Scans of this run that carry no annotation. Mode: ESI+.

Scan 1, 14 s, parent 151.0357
mz|I(rel) (%)
82.0147|29
86.9927|68
95.0690|5
96.9898|17
97.9867|5
100.0244|45
102.0283|5
105.0033|100
106.0041|8
106.8647|5
107.0015|11
109.9213|6
110.0080|13
118.0369|39
120.0199|5
123.0143|17
128.0182|46
146.0309|34

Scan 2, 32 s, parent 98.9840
mz|I(rel) (%)
80.9703|4
98.9846|100

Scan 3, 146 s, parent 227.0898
mz|I(rel) (%)
91.0558|23
96.0576|16
105.0510|14
107.0505|15
111.0743|13
117.0703|15
123.0826|17
127.0310|13
148.0355|25
148.0765|15
162.0497|13
166.1314|14
170.9963|13
180.1477|13
181.0833|16
182.0647|15
185.0945|13
227.0876|100

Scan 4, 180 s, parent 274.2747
mz|I(rel) (%)
79.0527|13
91.0564|12
102.0890|21
103.0561|13
103.0929|11
119.0874|13
119.9742|10
121.0856|11
125.0639|10
157.0688|11
171.0529|11
172.0714|18
184.0732|12
190.1043|10
205.0763|11
239.0943|11
257.1504|10
274.2727|100

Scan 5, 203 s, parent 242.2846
mz|I(rel) (%)
79.0540|8
91.0531|9
97.1043|6
98.9862|10
105.0706|10
115.9725|6
119.0883|6
123.0591|6
146.8808|8
157.9884|6
167.9948|6
169.0995|7
171.1214|8
174.0531|6
191.0720|8
193.1286|10
225.0569|11
242.2878|100

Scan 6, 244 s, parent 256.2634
mz|I(rel) (%)
81.0687|12
83.0840|6
85.0999|7
86.0969|11
88.1106|7
93.0707|7
97.1022|6
116.1103|10
119.0872|8
130.1223|7
131.0914|7
132.9944|5
135.1179|7
156.1025|10
167.9755|9
182.9538|5
185.0025|9
256.2619|100

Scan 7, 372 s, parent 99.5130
mz|I(rel) (%)
76.9345|23
88.0058|66
89.0010|25
92.9439|28
97.0093|100

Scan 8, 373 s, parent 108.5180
mz|I(rel) (%)
74.9964|6
79.9971|11
86.9394|13
87.9941|12
97.0090|27
98.0087|25
106.0167|100

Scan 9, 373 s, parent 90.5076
mz|I(rel) (%)
76.4961|90
84.0031|100
88.0040|88

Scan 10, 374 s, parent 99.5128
mz|I(rel) (%)
74.9384|18
88.0065|81
89.0022|15
92.9460|23
97.0108|100
98.0096|57

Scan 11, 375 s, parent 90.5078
mz|I(rel) (%)
76.4984|100
78.9993|91

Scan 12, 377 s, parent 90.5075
mz|I(rel) (%)
85.5028|58
88.0042|100

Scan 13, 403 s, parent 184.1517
mz|I(rel) (%)
81.0715|27
84.9603|23
90.9479|32
93.9571|17
97.9692|100
100.9497|17
113.9642|16
114.9694|17
116.9713|53
117.9481|16
117.9797|29
131.9758|23
136.9379|14
136.9540|35
153.0191|19
159.9672|15
174.9713|18
175.0303|17

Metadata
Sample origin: Mus musculus
MS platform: maXis
Study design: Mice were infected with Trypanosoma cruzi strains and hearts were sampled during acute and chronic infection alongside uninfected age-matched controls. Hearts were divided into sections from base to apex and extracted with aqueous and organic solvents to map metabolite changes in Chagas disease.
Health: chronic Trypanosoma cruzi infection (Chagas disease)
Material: heart tissue
Project: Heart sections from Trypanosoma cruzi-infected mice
